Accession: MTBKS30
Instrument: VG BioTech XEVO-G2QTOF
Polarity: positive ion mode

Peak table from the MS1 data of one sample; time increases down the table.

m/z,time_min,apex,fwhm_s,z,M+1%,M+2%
153.130,6.76,1.6e2,3,-,-,-
542.214,6.76,1.2e2,3,-,-,-
435.252,6.76,4.4e2,3,-,-,-
169.976,6.76,2.6e2,2,-,-,-
503.200,6.76,2.0e2,2,-,-,-
199.171,6.76,1.4e2,1,-,-,-
102.034,6.76,1.3e2,2,-,-,-
163.037,6.77,3.6e2,4,-,-,-
617.294,6.77,2.8e2,2,-,-,-
278.640,6.77,2.4e2,2,-,-,-
91.502,6.77,1.5e2,3,-,-,-
186.959,6.77,1.5e2,1,-,-,-
279.144,6.77,1.5e2,2,-,-,-
139.986,6.77,1.7e2,5,-,-,-
186.986,6.77,1.7e2,2,-,-,-
164.039,6.77,1.3e2,2,-,-,-
586.296,6.78,1.7e2,1,-,-,-
557.254,6.78,1.6e2,2,-,-,-
128.951,6.78,1.6e2,4,-,-,-
149.928,6.78,1.4e2,8,-,-,-
148.060,6.78,1.9e2,1,-,-,-
436.254,6.78,1.8e2,1,-,-,-
559.257,6.78,1.3e2,2,-,-,-
598.277,6.79,1.2e2,2,-,-,-
130.007,6.79,3.9e2,4,-,-,-
110.021,6.79,3.5e2,2,-,-,-
171.139,6.79,1.7e2,2,-,-,-
579.176,6.79,4.4e2,3,-,-,-
153.128,6.79,2.3e2,5,-,-,-
143.037,6.79,2.0e2,3,-,-,-
523.208,6.79,1.7e2,1,-,-,-
481.207,6.79,1.5e2,2,-,-,-
255.640,6.79,1.4e2,1,-,-,-
295.230,6.79,1.4e2,2,-,-,-
186.977,6.79,1.2e2,2,-,-,-
922.426,6.80,3.0e2,5,1,59,-
541.242,6.80,1.7e2,2,-,-,-
537.182,6.80,1.4e2,1,-,-,-
147.118,6.80,1.3e2,3,-,-,-
528.193,6.80,3.0e2,3,-,-,-
